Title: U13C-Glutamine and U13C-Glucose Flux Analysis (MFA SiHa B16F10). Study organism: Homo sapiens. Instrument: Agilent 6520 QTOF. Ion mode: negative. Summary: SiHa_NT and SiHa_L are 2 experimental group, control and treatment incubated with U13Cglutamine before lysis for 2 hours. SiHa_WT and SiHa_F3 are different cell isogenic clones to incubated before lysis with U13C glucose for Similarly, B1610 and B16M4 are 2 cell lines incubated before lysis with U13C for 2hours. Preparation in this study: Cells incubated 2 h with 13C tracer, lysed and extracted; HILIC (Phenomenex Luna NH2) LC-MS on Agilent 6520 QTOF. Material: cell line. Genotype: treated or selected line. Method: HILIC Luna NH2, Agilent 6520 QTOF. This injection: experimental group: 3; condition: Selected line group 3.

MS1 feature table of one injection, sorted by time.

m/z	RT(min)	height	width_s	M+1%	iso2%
287.093	7.84	1.1e3	21	-	-
909.600	7.85	3.1e3	58	-	-
148.041	7.85	1.5e3	24	-	-
848.569	7.85	1.1e3	6	-	-
419.959	7.87	1.5e3	33	-	-
811.529	7.87	1.2e3	57	-	-
822.560	7.87	1.0e3	10	-	-
744.545	7.90	3.0e3	84	-	-
203.052	7.90	1.9e3	12	-	-
838.554	7.90	1.5e3	90	-	-
191.054	7.90	1.0e3	30	-	-
359.116	7.92	1.6e3	25	-	-
256.234	7.92	1.6e3	62	-	-
121.028	7.94	1.9e3	31	-	-
910.603	7.94	1.9e3	57	-	-
272.097	7.94	1.4e3	17	-	-
474.058	7.94	1.1e3	38	-	-
746.505	7.95	1.5e3	24	70	-
790.545	7.95	1.3e3	42	44	-
718.528	7.97	1.6e3	46	-	-
164.063	7.97	1.2e3	16	-	-
396.014	7.97	1.0e3	14	-	-
558.987	7.99	1.7e3	47	-	-
841.539	7.99	1.2e3	47	63	-
419.963	8.00	1.3e3	25	-	-
272.999	8.02	2.7e3	49	-	-
288.973	8.02	1.5e3	56	-	-
745.547	8.02	1.4e3	52	-	-
193.053	8.04	2.9e3	72	-	-
766.537	8.04	2.7e3	97	-	-
725.527	8.04	1.4e3	103	-	-
169.059	8.04	1.0e3	16	-	-
810.528	8.04	1.0e3	16	-	-
147.063	8.05	2.1e3	33	-	-
353.137	8.07	1.0e3	54	-	-
134.059	8.09	2.8e3	35	-	-
626.061	8.09	1.7e3	31	-	-
848.554	8.09	1.4e3	34	74	-
120.041	8.09	1.4e3	9	-	-
772.516	8.09	1.3e3	36	-	-
262.070	8.09	1.2e3	11	-	-
276.054	8.09	1.1e3	18	-	-
79.956	8.10	2.5e3	43	-	-
745.541	8.10	1.5e3	22	-	-
321.106	8.10	1.4e3	26	-	-
396.017	8.10	1.2e3	26	-	-
787.035	8.12	1.6e3	29	35	-
522.031	8.12	1.3e3	23	-	-
662.019	8.12	1.0e3	24	-	-
465.168	8.14	1.9e3	32	-	-
764.526	8.14	1.8e3	39	-	-
522.035	8.14	1.3e3	25	-	-
434.125	8.14	1.2e3	53	-	-
999.110	8.14	1.1e3	18	-	-
251.017	8.15	2.9e3	30	-	-
177.039	8.15	2.4e3	24	-	-
250.023	8.15	2.4e3	40	-	-
433.972	8.15	1.4e3	56	-	-
724.526	8.17	2.3e3	97	-	-
867.558	8.17	1.8e3	52	82	-
773.059	8.17	1.4e3	30	-	-
912.052	8.19	1.0e3	31	-	-
1021.090	8.19	1.0e3	25	-	-
896.074	8.20	2.4e3	28	28	37
746.512	8.20	1.4e3	34	-	-
539.002	8.20	1.1e3	38	-	-
203.049	8.22	2.7e3	36	-	-
179.052	8.22	2.2e3	35	-	-
543.013	8.22	2.1e3	46	18	-
793.042	8.22	1.4e3	35	-	-
824.554	8.22	1.1e3	71	-	-
771.061	8.24	3.7e3	29	-	-
374.035	8.24	2.6e3	33	-	-
751.076	8.24	2.6e3	25	-	-
417.998	8.24	2.5e3	60	-	-
646.045	8.24	2.3e3	32	-	-
272.002	8.24	1.7e3	16	-	-
747.511	8.24	1.2e3	7	-	-
231.132	8.25	1.7e3	35	-	-
389.307	8.25	1.0e3	17	-	-
767.545	8.25	1.0e3	8	-	-
537.005	8.27	3.7e3	43	-	-
750.081	8.27	1.6e3	26	-	-
401.945	8.27	1.1e3	13	-	-
168.022	8.29	1.2e3	34	-	-
523.029	8.32	2.1e3	40	-	-
196.026	8.34	3.0e3	32	18	-
289.056	8.34	1.6e3	21	-	-
275.099	8.34	1.1e3	8	-	-
330.119	8.35	1.7e3	19	-	-
120.039	8.35	1.7e3	15	-	-
773.531	8.35	1.4e3	52	-	-
251.020	8.37	2.1e3	10	-	-
847.602	8.37	1.1e3	37	-	-
275.104	8.37	1.1e3	11	-	-
164.068	8.37	1.0e3	22	-	-
133.049	8.39	1.5e3	17	-	-
223.042	8.39	1.4e3	10	-	-
833.602	8.39	1.1e3	60	-	-
245.091	8.39	1.0e3	15	-	-
